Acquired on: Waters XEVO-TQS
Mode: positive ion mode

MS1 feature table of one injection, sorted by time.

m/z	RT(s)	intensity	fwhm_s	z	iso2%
832.262	464	3.1e7	10	-	-
832.198	464	3.0e7	12	-	-
554.353	466	7.4e7	12	-	-
554.417	466	7.1e7	12	-	-
554.481	466	7.0e7	12	-	-
554.225	466	6.8e7	12	-	-
554.289	466	6.7e7	12	-	-
554.097	466	6.6e7	12	-	-
554.161	466	6.5e7	12	-	-
554.609	466	6.4e7	10	-	-
554.673	466	5.8e7	10	-	-
554.033	466	5.8e7	8	-	-
744.621	466	5.3e7	31	-	-
553.969	466	4.6e7	8	-	-
744.108	466	4.4e7	31	-	-
744.749	466	3.8e7	8	-	-
744.044	466	3.7e7	31	-	-
832.582	466	3.6e7	8	-	-
595.583	466	3.1e7	18	-	-
510.370	468	5.3e7	10	-	-
510.306	468	5.3e7	10	-	-
510.242	468	5.1e7	10	-	-
510.498	468	5.1e7	10	-	-
510.113	468	5.0e7	10	-	-
510.626	468	5.0e7	8	-	-
509.985	468	5.0e7	8	-	-
510.562	468	5.0e7	10	-	-
699.999	468	4.8e7	31	-	-
700.704	468	4.6e7	24	-	-
700.768	468	4.3e7	12	-	-
510.049	468	4.2e7	8	-	-
699.935	468	3.4e7	27	-	-
700.063	470	5.8e7	31	-	-
700.640	470	5.4e7	29	-	-
700.832	470	3.1e7	8	-	-
657.618	472	3.7e7	27	-	-
657.747	472	3.0e7	18	-	-
612.420	474	5.5e7	24	-	-
612.292	474	5.5e7	24	-	-
612.164	474	5.5e7	18	-	-
612.548	474	5.4e7	22	-	-
612.484	474	5.4e7	22	-	-
612.228	474	5.3e7	24	-	-
612.612	474	5.3e7	12	-	-
612.100	474	5.0e7	24	-	-
612.676	474	4.7e7	12	-	-
612.036	474	4.6e7	22	-	-
612.740	474	4.1e7	8	-	-
657.811	474	2.7e7	16	-	-
627.913	476	3.8e7	20	-	-
611.972	476	3.5e7	14	-	-
572.279	476	3.4e7	29	-	-
568.310	478	4.3e7	14	-	-
568.438	478	4.0e7	10	-	-
568.246	478	3.7e7	14	-	-
568.118	478	3.5e7	10	-	-
568.502	478	3.5e7	14	-	-
568.182	478	3.3e7	16	-	-
100.252	478	2.5e7	12	-	-
568.566	480	3.5e7	8	-	-
99.932	482	2.7e7	14	-	-
657.939	482	2.7e7	14	-	-
253.428	484	4.9e7	35	-	-
574.136	484	3.7e7	29	-	-
847.946	484	3.4e7	35	-	-
572.343	486	3.2e7	16	-	-
569.398	488	4.1e7	33	-	-
574.200	488	3.5e7	14	-	-
570.358	488	3.1e7	18	-	-
543.149	488	3.0e7	10	-	-
654.610	490	6.9e7	106	-	-
655.186	490	6.5e7	102	-	-
279.041	490	6.1e7	35	-	-
654.545	490	5.9e7	80	-	-
278.849	490	5.8e7	35	-	-
279.105	490	5.8e7	35	-	-
278.913	490	5.7e7	35	-	-
278.977	490	5.6e7	35	-	-
655.250	490	5.5e7	100	-	-
278.785	490	5.3e7	35	-	-
279.169	490	5.1e7	35	-	-
279.233	490	5.0e7	33	-	-
654.481	490	5.0e7	55	-	-
655.314	490	4.9e7	57	-	-
278.721	490	4.9e7	33	-	-
278.593	490	4.7e7	20	-	-
279.297	490	4.6e7	29	-	-
363.432	490	4.5e7	41	-	-
278.657	490	4.5e7	35	-	-
655.378	490	3.9e7	29	-	-
849.354	490	3.7e7	31	-	-
761.329	490	3.7e7	24	-	-
716.772	490	3.6e7	22	-	-
358.310	490	3.6e7	35	-	-
655.442	490	3.6e7	31	-	-
570.294	490	3.4e7	37	-	-
804.798	490	3.4e7	31	-	-
654.738	492	7.7e7	104	-	-
654.674	492	7.3e7	102	-	-
805.054	492	3.8e7	16	-	-
849.418	492	3.7e7	35	-	-
805.310	492	3.7e7	31	-	-
805.438	492	3.6e7	22	-	-
849.546	492	3.5e7	37	-	-
657.682	492	3.5e7	27	-	-
363.496	492	3.4e7	8	-	-
761.393	492	3.4e7	16	-	-
848.714	495	4.7e7	61	-	-
803.966	495	4.2e7	59	-	-
100.124	495	4.0e7	18	-	-
805.374	495	3.6e7	31	-	-
761.201	497	3.7e7	37	-	-
99.996	499	4.0e7	20	-	-
761.265	499	3.5e7	35	-	-
521.253	501	5.2e7	59	-	-
521.766	501	4.1e7	41	-	-
499.230	501	4.0e7	43	-	-
584.059	501	3.5e7	33	-	-
521.574	503	5.3e7	57	-	-
499.486	503	5.3e7	47	-	-
499.358	503	5.1e7	49	-	-
499.550	503	4.8e7	43	-	-
543.661	503	4.7e7	37	-	-
521.189	503	4.6e7	47	-	-
520.997	503	4.4e7	27	-	-
521.702	503	4.1e7	39	-	-
499.614	503	4.1e7	35	-	-
657.362	505	7.6e7	92	-	-
655.954	505	7.3e7	92	-	-
657.426	505	6.5e7	53	-	-
657.554	505	6.2e7	53	-	-
657.490	505	6.2e7	55	-	-
657.618	505	5.4e7	18	-	-
655.890	505	5.4e7	57	-	-
499.422	505	4.9e7	49	-	-
657.682	505	4.8e7	8	-	-
551.216	505	3.7e7	16	-	-
147.386	507	4.4e7	14	-	-
715.940	509	4.3e7	61	-	-
761.137	509	3.7e7	51	-	-
543.021	511	4.1e7	41	-	-
849.482	511	3.7e7	10	-	-
521.830	511	3.7e7	20	-	-
543.597	513	4.9e7	61	-	-
521.125	513	4.5e7	43	-	-
521.061	513	4.2e7	33	-	-
760.753	513	4.1e7	57	-	-
565.685	513	4.0e7	14	-	-
521.638	515	4.9e7	47	-	-
499.294	515	4.7e7	45	-	-
804.734	515	4.6e7	59	-	-
543.149	515	4.3e7	20	-	-
732.393	515	4.0e7	10	-	-
849.290	515	3.7e7	8	-	-
805.054	515	3.7e7	14	-	-
521.510	517	5.5e7	49	-	-
805.310	517	4.2e7	10	-	-
100.124	517	4.1e7	10	-	-
805.374	517	4.0e7	12	-	-
115.686	517	4.0e7	12	-	-
543.789	517	3.9e7	8	-	-
584.379	517	3.8e7	12	-	-
805.118	517	3.8e7	49	-	-
849.226	517	3.8e7	12	-	-
584.251	517	3.7e7	10	-	-
804.990	517	3.7e7	10	-	-
761.201	517	3.6e7	10	-	-
716.708	519	4.3e7	55	-	-
543.085	519	4.1e7	35	-	-
627.977	519	4.0e7	18	-	-
551.536	523	5.6e7	77	-	-
551.472	525	5.6e7	90	-	-
768.884	527	5.8e7	41	-	-
767.027	527	5.0e7	43	-	-
565.749	531	7.1e7	29	-	-
565.813	531	6.6e7	27	-	-
565.109	531	6.5e7	27	-	-
565.045	531	5.8e7	27	-	-
565.877	531	5.7e7	8	-	-
768.692	533	7.5e7	49	-	-
768.820	533	6.8e7	43	-	-
700.255	533	5.5e7	27	-	-
768.948	533	4.9e7	41	-	-
820.290	533	4.5e7	27	-	-
820.546	533	4.5e7	22	-	-
587.516	533	4.4e7	27	-	-
587.388	533	4.3e7	27	-	-
251.507	535	5.9e7	27	-	-
252.276	535	5.3e7	27	-	-
700.384	535	5.2e7	27	-	-
628.617	535	5.0e7	22	-	-
700.191	535	5.0e7	27	-	-
700.319	535	5.0e7	27	-	-
803.966	535	4.8e7	27	-	-
499.614	535	4.7e7	27	-	-
655.314	535	4.7e7	27	-	-
820.226	535	4.5e7	24	-	-
820.162	535	4.5e7	20	-	-
744.172	535	4.5e7	27	-	-
832.582	535	3.7e7	24	-	-
